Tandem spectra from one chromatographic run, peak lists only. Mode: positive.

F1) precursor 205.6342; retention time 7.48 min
Ion m/z,I [%]
186.0537,34
183.9490,32
167.0228,28
149.1447,22
149.0104,87
131.0232,46
131.0014,100
121.0442,47
113.9965,37
112.9900,82
98.9761,50

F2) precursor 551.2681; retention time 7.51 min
Ion m/z,I [%]
551.2614,100
549.3373,10
548.4350,8
537.4836,9
533.2542,35
523.2654,8
522.2488,8
489.2634,9
477.2962,8
477.2245,11
439.3104,8
435.8239,9
434.2972,12
396.3193,11
392.2278,10
389.2633,8
384.3268,8
367.0911,10
342.1831,9
341.2235,9
341.1810,21
301.1937,10
284.2949,22
277.0155,11
272.9784,9
270.1138,8
266.9848,11
261.1542,9
256.2706,10
220.9304,15
219.1759,10
216.2588,10
200.9190,10
184.0747,22
125.0930,8
104.1043,9

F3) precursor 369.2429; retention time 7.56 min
Ion m/z,I [%]
352.2969,71
342.2342,42
332.2230,37
331.2148,89
313.2084,55
311.1913,38
309.1290,36
295.1932,38
281.1786,43
278.0888,41
276.0758,40
259.1201,38
233.1304,46
231.1424,58
223.0576,38
214.1519,44
205.0904,45
198.9697,41
184.0623,38
167.0176,51
166.0730,38
159.1192,56
149.0124,100
147.1161,51
145.0994,51
134.9983,43
133.1100,35
130.9995,41
130.0814,51
125.0016,44
115.1567,40
112.0343,46
109.1016,43
109.0628,44
105.0704,38
95.0483,43

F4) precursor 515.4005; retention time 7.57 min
Ion m/z,I [%]
482.3276,16
477.3390,30
464.3444,13
443.1368,15
437.2071,13
431.3133,16
410.6531,15
395.2702,18
387.7574,14
387.2602,17
361.2833,15
360.2670,14
351.7297,14
351.2579,44
350.7575,63
350.3769,17
350.3211,14
350.2558,100
349.7034,15
349.1917,20
348.6976,32
348.1984,66
343.1989,14
328.0886,14
322.1569,14
314.2134,16
307.1528,14
257.2702,16
254.0766,15
231.1407,24
196.1298,15
184.0715,14
179.1759,14
165.1618,14
141.0570,19
121.0353,20

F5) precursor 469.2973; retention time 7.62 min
Ion m/z,I [%]
469.2951,100
459.9271,13
452.9921,13
431.3004,17
430.3150,15
422.3141,15
421.8074,14
419.2826,13
413.2039,13
410.0765,14
409.2714,16
400.1009,13
388.7446,12
387.1815,15
354.2780,13
344.2393,18
343.2208,75
338.4055,14
338.3393,36
335.0018,16
319.1044,17
315.1057,13
313.2196,12
307.1351,16
265.0929,16
263.0599,15
252.7529,19
228.1462,13
225.8777,13
222.0232,14
211.1527,16
187.9928,15
165.0849,24
127.1476,15
122.0571,13
119.0869,12

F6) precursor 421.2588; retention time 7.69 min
Ion m/z,I [%]
421.2562,100
367.2075,46
361.2906,35
353.2597,33
313.2056,32
309.1244,71
303.2124,31
302.6793,40
299.1876,46
297.2332,35
295.1931,40
266.1627,42
229.1357,40
227.1290,43
227.1050,38
216.9228,33
210.0703,41
206.9971,32
184.0945,38
184.0690,32
183.0032,31
179.1385,35
171.0640,39
161.1351,35
157.0859,35
153.0572,58
153.0316,40
148.0801,36
147.1138,68
137.1303,51
135.0416,34
133.1007,37
125.0571,44
124.9971,38
123.0810,34
59.9223,44

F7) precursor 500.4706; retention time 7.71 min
Ion m/z,I [%]
500.4657,87
481.2444,11
438.4287,11
430.8215,11
423.2834,12
397.1385,12
386.2037,11
374.2510,16
353.2641,12
346.1970,13
337.2019,12
284.2649,31
283.2617,100
282.2800,14
270.1917,11
266.1692,11
265.1350,11
245.2295,20
244.2264,99
241.0743,12
226.9538,11
219.1401,13
214.9208,11
200.1974,15
184.0846,17
159.0363,12
158.9711,14
158.1146,11
153.0242,15
135.0975,13
134.1007,12
121.1031,11
109.1187,12
106.0737,11
102.0545,15
92.0607,11

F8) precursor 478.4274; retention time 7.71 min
Ion m/z,I [%]
478.4213,30
476.4916,14
464.3440,13
458.9807,14
439.3094,11
427.3154,11
419.3356,13
410.2876,12
400.3595,10
368.6696,12
368.0589,16
355.2236,37
335.0855,11
325.2304,11
315.3176,9
315.2293,10
282.1831,15
273.7638,14
264.2710,9
259.1198,11
255.9917,12
247.1369,12
226.1259,11
223.0468,10
209.1287,9
201.2026,43
200.1999,100
200.1271,13
200.0793,12
176.1139,10
174.0769,11
149.0522,10
135.0837,24
132.0884,10
122.0724,9
121.0965,11

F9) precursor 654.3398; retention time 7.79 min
Ion m/z,I [%]
639.2941,22
638.3103,32
637.3062,62
582.2475,43
581.2425,100
525.1749,19
517.4261,14
505.1888,14
479.4011,15
449.1466,18
434.2055,16
433.1802,42
426.6665,19
382.3772,14
354.2138,17
349.1866,14
347.1862,18
338.3550,18
324.1830,17
323.2388,17
323.1852,96
318.2916,16
311.2589,15
300.2932,14
290.8625,16
275.1873,19
272.0686,17
267.1208,59
259.1702,28
143.0649,14
143.0316,17
129.0997,16
123.0966,14
120.9632,16
110.0683,16
109.1085,17

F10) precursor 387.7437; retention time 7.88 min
Ion m/z,I [%]
380.2597,13
376.2621,13
374.1585,15
373.1704,12
370.2369,14
369.3190,12
359.7270,17
359.1927,13
356.8055,14
348.6994,12
348.6548,13
348.1880,17
342.1826,25
341.1772,100
336.1458,12
325.7866,14
325.2088,13
303.1846,12
299.6968,15
280.3019,14
280.1187,20
270.3061,17
268.1684,14
248.1572,13
241.1051,14
228.1732,12
213.0586,14
206.1080,13
172.1195,14
149.0278,15
143.9535,12
132.9813,17
121.1030,12
116.0536,14
104.0554,13

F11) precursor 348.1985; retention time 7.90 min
Ion m/z,I [%]
337.1567,18
336.1552,38
335.1511,99
321.8996,18
320.0965,16
318.1530,17
317.1462,45
312.3297,22
302.0636,16
295.1656,18
293.2245,18
287.0890,22
286.9303,23
275.1609,22
268.2597,19
261.0765,16
260.1710,19
259.1646,22
257.0493,25
249.1704,17
233.1331,20
220.1722,16
219.1740,100
219.0547,16
213.0790,23
207.1172,19
207.0714,18
203.1548,16
172.9712,19
149.0546,22
144.9288,19
119.0869,18

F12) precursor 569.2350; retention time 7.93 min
Ion m/z,I [%]
569.2282,64
566.5372,42
566.4809,100
551.3445,48
540.6553,46
512.3441,52
492.8017,60
430.3223,61
422.3102,54
377.2121,47
349.2459,41
312.3264,48
275.2105,47
256.2592,50
256.1446,45
240.0964,60
235.1389,43
228.2245,42
227.2100,52
212.1076,49
197.0916,53
195.1168,47
193.0939,55
186.0725,43
185.1296,49
175.1467,41
173.1336,50
161.1200,61
159.1141,46
158.9636,68
144.0897,50
140.0736,49
135.1161,51
129.0702,42
105.0703,49
93.0692,43

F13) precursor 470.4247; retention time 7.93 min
Ion m/z,I [%]
470.4201,41
468.4592,12
464.8887,11
452.3407,11
450.4222,14
421.3176,15
357.3245,12
354.3193,11
345.8309,12
343.1903,11
311.2657,11
299.1911,10
298.2857,13
291.2967,11
286.3491,11
284.2607,12
283.2596,100
282.2835,10
280.2854,12
261.1505,11
254.1462,10
253.1611,12
242.7852,11
233.2183,12
226.2486,10
196.1600,12
194.0182,12
165.0799,15
154.9395,11
141.9205,15
137.1420,11
128.1452,11
123.1142,14
88.0763,15
85.0307,14
84.1125,17

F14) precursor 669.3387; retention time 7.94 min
Ion m/z,I [%]
669.3291,49
667.4293,10
614.2741,39
613.2643,85
576.3683,20
575.3699,23
568.5698,9
558.2039,8
557.2071,16
516.3539,12
515.3508,9
486.8808,10
472.3025,9
469.3032,12
467.3232,9
456.3391,8
440.2646,8
439.3303,9
370.1848,30
369.1808,100
332.9191,8
313.1202,15
283.1084,8
273.1783,8
267.2118,8
255.1840,10
255.0252,10
245.0928,11
229.1718,11
221.1232,8
209.1279,10
191.2273,9
181.0253,11
175.1225,9
162.0984,8
156.1003,9

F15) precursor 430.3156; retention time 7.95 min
Ion m/z,I [%]
428.3357,41
427.4607,70
427.3484,44
427.2415,48
425.2068,42
421.3133,46
420.0772,43
409.7867,51
396.2971,48
371.7542,47
345.2355,56
342.1981,53
341.1858,88
338.6851,55
318.1647,74
310.2698,60
306.6961,59
293.1769,45
291.2253,42
277.1440,49
274.1555,64
265.1350,49
259.2992,45
241.9738,42
240.0963,41
226.9555,42
219.1401,44
217.1191,42
198.1400,41
187.1239,40
165.0364,55
163.0266,43
158.9606,100
149.1372,52
131.0686,53
108.9567,43

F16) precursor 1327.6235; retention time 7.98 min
Ion m/z,I [%]
1261.0128,10
1113.3397,13
1048.3629,11
824.4752,10
794.5854,9
768.6901,11
768.6097,13
765.6106,11
730.5547,10
729.2893,10
715.4334,15
699.4310,10
696.8611,12
696.7404,11
696.6143,11
696.3957,11
695.4082,13
694.5580,14
694.3746,11
693.8139,13
693.3332,20
692.5309,14
692.3136,32
691.6571,11
691.3138,100
688.3813,11
686.4622,9
674.2654,9
673.5168,13
672.0413,12
661.2980,10
364.2036,11
319.1435,13
204.0913,10
153.0636,13
104.1061,15

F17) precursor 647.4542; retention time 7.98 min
Ion m/z,I [%]
617.4097,12
615.5184,14
591.4169,14
586.0168,14
580.7803,14
578.2283,15
554.2668,13
521.4963,17
502.5050,12
474.8258,13
455.3361,13
439.3344,15
429.8683,15
393.0822,13
364.3061,12
363.2249,14
357.3469,12
346.1785,12
345.1874,13
337.2355,12
336.2194,16
335.2169,100
335.1073,13
333.2700,19
318.2522,17
317.2241,17
315.0668,13
300.3066,15
287.2204,12
259.1864,20
209.1315,12
198.1315,12
184.0738,24
165.0926,13
135.0883,14
121.0987,13

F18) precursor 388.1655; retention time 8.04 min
Ion m/z,I [%]
367.6504,29
365.1414,28
359.1875,25
353.2190,25
350.1976,26
347.6935,24
342.1792,34
341.2298,23
341.1776,94
337.2076,26
327.7242,34
301.1411,30
291.1402,29
284.2649,33
268.1747,28
251.1898,23
250.1632,26
239.2432,34
239.0894,37
234.9800,22
233.1269,32
225.0443,23
218.0842,32
205.8966,32
197.9802,25
172.9580,35
162.9426,26
161.1323,30
152.1372,33
148.1162,27
147.1154,100
123.1118,28
119.0868,34
105.0691,29
98.0971,28
98.0203,37

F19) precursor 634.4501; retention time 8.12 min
Ion m/z,I [%]
632.5338,21
581.2454,22
575.3525,19
510.6748,14
496.3354,14
484.2991,15
463.2400,16
431.1664,16
393.0821,15
378.2780,18
363.1783,14
348.1759,28
347.2413,15
331.2133,20
327.3393,18
316.1728,14
305.2035,14
301.2414,14
295.1963,22
284.3019,17
277.1539,15
262.0350,15
258.1793,26
257.1728,100
252.0860,13
250.1760,16
228.1972,14
227.7918,13
226.9520,27
226.1767,14
218.0843,14
167.0019,15
165.1360,16
133.1236,16
126.0577,16
117.0855,17

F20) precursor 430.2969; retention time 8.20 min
Ion m/z,I [%]
430.2939,100
428.4839,15
427.4770,26
392.3372,14
390.1223,15
375.2328,12
374.2356,11
367.2580,11
365.2634,13
363.1719,14
359.2971,13
329.1772,13
319.1700,22
318.1667,45
311.2947,16
269.1889,13
262.1071,15
238.1463,13
230.2480,15
217.1894,12
196.1126,13
194.0873,11
191.1008,13
184.0782,12
183.1215,19
176.9781,15
176.1562,13
174.1530,11
174.0821,13
161.1022,13
158.9585,14
147.0098,15
134.0615,19
121.0681,13
109.1021,12
107.1415,11

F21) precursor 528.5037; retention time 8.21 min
Ion m/z,I [%]
528.4975,100
524.2479,7
513.2142,9
481.9472,6
467.4718,11
450.2616,6
429.2994,6
402.2745,17
389.3684,6
369.9615,7
329.2602,6
311.3273,6
311.2912,15
306.1738,6
297.1612,6
290.2653,7
284.2649,8
283.2601,49
273.2591,7
272.2566,81
256.2586,8
255.2303,8
255.1649,8
244.2262,28
225.0739,25
211.1507,6
207.1287,6
203.0895,8
201.0391,7
189.9861,6
161.0703,7
139.8900,6
135.0698,6
133.0625,8
119.0892,6
104.0696,7

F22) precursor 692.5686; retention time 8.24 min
Ion m/z,I [%]
690.5046,6
689.4197,7
597.9510,4
589.0934,4
549.4783,4
520.4548,4
479.9326,4
450.3297,4
429.3288,4
409.2950,5
409.2122,4
397.3393,14
392.8579,5
381.2968,8
380.3163,7
379.3288,8
378.3296,4
337.1033,4
335.2643,4
330.2430,4
322.1784,4
280.2855,5
257.2505,4
250.2455,4
224.0999,4
185.0767,11
184.0722,100
178.8992,5
150.0569,6
141.0665,6
135.0052,5
127.1141,4
125.8994,5
117.0943,5
115.0863,9
64.9937,4

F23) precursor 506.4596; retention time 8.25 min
Ion m/z,I [%]
504.3644,6
468.3910,5
467.3455,6
465.2882,6
415.2611,6
415.2206,7
412.8329,6
399.2984,7
396.2717,5
376.3787,6
359.2420,5
351.2229,7
326.0602,5
309.2797,6
291.1071,6
284.2949,8
281.1722,5
264.8344,7
264.1357,5
257.2603,6
256.2627,20
255.1368,5
250.2489,6
237.1113,6
229.2339,29
228.2312,100
203.2005,6
201.2027,19
200.2000,87
159.0566,6
149.0678,7
142.0866,5
134.1010,6
102.0929,6
80.0317,6
50.9542,6

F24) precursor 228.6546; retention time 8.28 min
Ion m/z,I [%]
210.1052,35
189.1129,38
183.9520,61
167.9933,31
156.1377,45
149.1374,73
149.0111,59
147.1210,39
137.1351,40
132.0017,38
131.0005,100
111.0785,32
107.0799,46
102.9608,40
101.9643,49
100.0772,55

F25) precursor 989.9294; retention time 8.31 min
Ion m/z,I [%]
808.9810,7
785.6016,6
782.6775,4
765.5450,5
646.8066,7
637.2112,5
632.5205,5
630.4413,4
628.4702,4
596.8179,6
587.3997,4
578.5789,4
551.2744,5
527.6738,5
508.4645,13
508.3809,6
507.8788,5
507.4556,58
507.2514,5
506.4542,100
506.3112,12
505.6982,4
505.4120,4
504.8755,4
504.0402,4
464.2081,5
443.2538,4
441.2336,4
434.4083,6
425.7464,6
368.2193,4
338.8463,5
222.1863,5
220.9372,4
184.0729,6
162.1364,6

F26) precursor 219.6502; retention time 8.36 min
Ion m/z,I [%]
200.9329,12
153.0884,8
149.0087,11
148.9844,12
133.1788,7
132.0038,14
131.0008,100
123.1142,14
112.9910,27
98.9759,8
87.9998,15

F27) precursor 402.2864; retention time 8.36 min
Ion m/z,I [%]
402.2837,58
400.3918,47
399.3101,64
393.7691,40
393.2751,36
388.8981,36
382.7761,45
381.7456,44
379.2896,81
378.7979,95
377.2747,39
374.2630,42
366.4013,40
364.2876,41
360.3918,53
360.3241,87
354.1998,49
343.1967,48
317.1714,37
312.7303,49
303.2682,59
300.8829,49
293.7939,48
274.3173,36
271.2065,44
269.1469,41
252.1527,43
245.1557,43
241.1610,43
184.0720,48
166.0551,47
141.0405,50
137.0117,50
123.0833,58
116.0528,100
105.0704,42

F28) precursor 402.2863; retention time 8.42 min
Ion m/z,I [%]
400.7342,32
400.3178,54
393.2699,56
383.3312,33
383.2665,50
381.1240,36
380.2780,34
363.2557,36
349.7629,34
349.2573,49
343.1971,32
341.1733,54
339.2090,32
338.1585,55
337.1900,41
335.2206,31
331.2087,33
329.2440,43
314.2804,36
309.7308,36
305.2283,42
285.1010,32
270.1626,41
265.2552,38
263.9158,49
255.2097,41
254.0259,40
249.1329,32
220.0127,37
216.9816,50
184.0745,100
159.0791,32
150.0350,50
137.1257,37
117.0706,32
107.0840,48

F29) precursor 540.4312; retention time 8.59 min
Ion m/z,I [%]
540.4254,100
537.3467,4
528.6473,4
493.3536,4
473.3968,4
470.2905,4
433.4760,5
431.2600,4
417.2651,4
415.8078,4
400.6900,4
378.8749,4
368.7079,4
343.1250,5
335.1766,4
310.9008,4
285.2990,4
283.2644,4
281.1384,4
271.2652,5
264.1224,4
256.2799,5
256.2680,5
256.2620,6
256.2050,3
237.1499,3
225.0755,8
190.1178,4
184.0783,5
183.0812,4
179.0746,5
166.0524,4
154.9246,4
143.0839,5
134.9982,4
126.0266,4

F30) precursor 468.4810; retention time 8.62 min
Ion m/z,I [%]
468.4782,11
463.2474,5
453.8561,4
449.2408,4
377.2892,5
317.1958,6
312.3037,7
312.2629,6
307.1769,4
293.1802,5
287.3047,4
286.2952,6
284.2660,10
283.2619,46
282.2098,4
269.1270,5
264.1708,5
258.2767,5
249.1044,4
234.1851,6
231.2421,7
230.2474,21
230.0911,6
227.2013,5
225.0832,5
214.2418,4
213.2627,5
213.2362,24
212.2359,100
210.0789,5
199.2193,5
185.2107,7
184.0729,5
179.0705,6
177.9505,5
141.0049,6

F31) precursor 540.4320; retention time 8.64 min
Ion m/z,I [%]
540.4241,100
538.4809,24
538.3503,8
537.2526,7
524.5310,6
515.7401,6
513.6689,6
488.5285,6
451.8928,6
431.2432,7
404.4976,7
395.4681,7
389.2473,6
380.3479,6
371.2601,8
368.9795,10
359.3654,7
344.8443,6
312.3371,6
310.3129,9
298.2185,8
288.2734,7
287.1702,7
259.1553,8
257.2677,6
256.2636,31
240.0874,7
225.0746,14
213.2419,8
212.2352,8
207.0603,6
203.0586,9
162.9429,6
138.1034,6
111.0429,6
109.0669,6

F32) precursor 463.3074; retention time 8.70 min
Ion m/z,I [%]
463.3035,100
461.4539,19
461.1271,20
444.8846,17
443.3338,15
434.8151,17
419.2751,17
407.2429,46
406.2557,19
389.2238,18
382.2238,19
382.1693,15
381.1785,18
359.2750,24
353.1817,22
352.1846,49
351.1748,93
323.2146,21
293.1738,26
285.1448,29
280.9686,17
268.1168,23
260.0783,24
230.1034,21
223.1125,30
216.0451,21
209.2670,18
205.1187,26
200.0289,33
184.2054,19
178.0596,24
164.1461,18
155.0114,15
149.0208,26
135.0006,18
89.0666,28

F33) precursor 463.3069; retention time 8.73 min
Ion m/z,I [%]
461.3549,34
460.2947,18
458.6575,10
416.3195,31
383.3134,22
379.1348,36
375.2449,23
371.7048,25
353.1850,40
352.1776,60
351.1744,100
349.3094,14
329.2462,31
327.1923,29
313.2025,36
306.2056,36
295.1080,30
292.2653,32
283.0462,31
280.3022,31
279.2443,31
274.1098,29
259.0497,34
251.2566,42
247.1404,27
223.1006,41
221.1087,23
218.0553,31
201.0711,33
194.9309,40
159.0666,40
157.0462,37
141.0571,35
139.0352,36
138.0403,29
124.9995,26

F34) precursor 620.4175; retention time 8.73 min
Ion m/z,I [%]
617.9297,75
617.5936,79
617.5491,72
617.4222,83
603.4255,89
603.3278,68
599.3965,72
590.6393,87
554.3754,83
550.3612,70
549.3246,66
528.8080,70
498.6787,70
475.3771,85
418.8691,85
410.2987,66
383.2316,89
368.0327,79
339.1725,66
333.2753,72
330.2322,85
320.1574,79
314.2488,74
297.1548,68
264.2649,81
232.1233,91
226.9761,89
210.1138,100
197.1085,77
175.1468,66
157.1160,81
133.0845,92
119.0871,66
118.0973,100
109.0981,89
95.0852,79

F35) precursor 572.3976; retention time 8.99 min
Ion m/z,I [%]
570.5428,32
569.5362,21
514.3721,21
513.3668,31
512.3732,38
461.4134,18
461.2720,39
460.2737,44
401.2425,25
400.2461,60
390.8501,32
364.1358,23
356.3443,20
348.1432,19
323.1968,19
317.1757,31
304.0134,19
300.2883,26
297.2821,22
266.1389,90
250.1284,18
248.1269,100
230.1186,30
227.1562,25
226.2459,18
223.1333,19
219.2082,19
214.1724,19
212.1542,18
207.0632,18
202.1178,30
190.1290,18
177.0842,20
165.1286,19
138.1245,25
120.0549,20

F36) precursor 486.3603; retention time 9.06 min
Ion m/z,I [%]
486.3543,100
484.5275,3
484.4780,3
484.4081,5
483.5250,3
483.4817,3
469.6830,3
426.4243,5
398.9883,5
391.2826,6
377.4636,4
376.2620,4
376.2357,4
375.2340,9
374.2303,56
371.1681,4
359.3579,3
318.8207,4
312.2879,4
311.2905,4
283.2503,5
272.1310,3
262.1036,14
246.2438,3
230.2459,4
223.1630,5
223.1095,6
201.2093,5
200.1987,8
196.0683,4
183.1299,5
177.1266,5
162.0761,5
131.0847,4
121.0638,5
90.9535,6

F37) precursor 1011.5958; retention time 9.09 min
Ion m/z,I [%]
969.6462,12
814.5184,10
812.5336,14
810.2043,15
766.6306,15
753.5088,11
724.5395,13
719.2810,12
712.4374,14
703.3882,13
684.3599,12
645.2974,12
644.3868,13
644.2932,27
643.3875,15
643.2892,100
594.5323,11
577.5410,11
487.3601,10
441.6897,12
422.2944,13
398.1863,10
395.2073,15
393.2882,22
392.2828,50
391.9716,10
391.2827,81
391.1727,11
387.1705,10
378.9065,13
364.2650,11
362.9300,13
362.2710,11
361.3012,12
360.3202,11
164.0773,11

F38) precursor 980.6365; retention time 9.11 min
Ion m/z,I [%]
948.6535,21
828.5707,18
803.6051,18
788.5375,15
767.5756,16
719.4622,15
704.1743,16
661.3044,21
650.8401,19
649.7192,18
647.3938,19
646.2966,16
646.1449,17
645.3868,18
644.2921,100
643.2876,81
642.2124,18
642.1570,18
641.4488,30
641.3860,15
592.0759,18
572.4073,30
561.1302,26
529.2656,16
522.2379,17
519.3535,28
515.3654,26
498.8965,19
434.1975,17
408.3149,15
362.3277,21
360.3315,25
294.9445,21
226.9435,18
197.0974,18
189.1594,20

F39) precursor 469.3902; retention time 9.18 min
Ion m/z,I [%]
469.3842,100
467.5124,2
467.3232,3
467.2329,5
462.3403,2
433.3766,2
430.7389,4
404.8212,5
396.7066,4
384.8330,4
380.2543,3
359.1954,5
347.7531,2
342.3075,4
335.7850,2
326.1206,2
312.2981,3
286.0284,4
272.2980,3
245.9970,4
240.2628,3
233.1909,4
232.7871,3
213.0413,4
184.0729,6
177.0919,5
158.9610,4
153.0907,4
149.0619,6
139.0679,3
135.0005,5
121.0593,2
117.0533,6

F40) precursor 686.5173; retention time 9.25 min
Ion m/z,I [%]
684.6761,18
684.5424,32
684.5298,31
684.4690,31
645.3954,23
621.4705,19
446.2654,19
439.7014,27
395.1987,17
389.2566,30
364.2594,32
364.1733,24
355.2370,17
325.2665,30
324.2680,34
323.2577,100
313.2760,18
311.2586,18
293.0543,20
292.2649,17
279.2661,34
271.8256,24
249.2218,24
241.1762,20
184.0712,57
164.0108,20
147.1159,50
144.0968,17
139.1054,19
138.0915,20
135.1166,29
129.8645,17
124.0538,19
109.1000,18
95.0831,20
94.0889,17

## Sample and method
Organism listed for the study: Bryozoan and Tunicates
MS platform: maXis
Study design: Extracts of bryozoan and tunicate invertebrates from a reef were profiled by UPLC-MS/MS for molecular networking.
Preparation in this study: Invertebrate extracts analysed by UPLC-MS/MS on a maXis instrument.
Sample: material: invertebrate extract (bryozoan or tunicate); method: UPLC-MS/MS, maXis
Data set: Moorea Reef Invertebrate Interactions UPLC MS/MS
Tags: SILAC, Yeast
Accession: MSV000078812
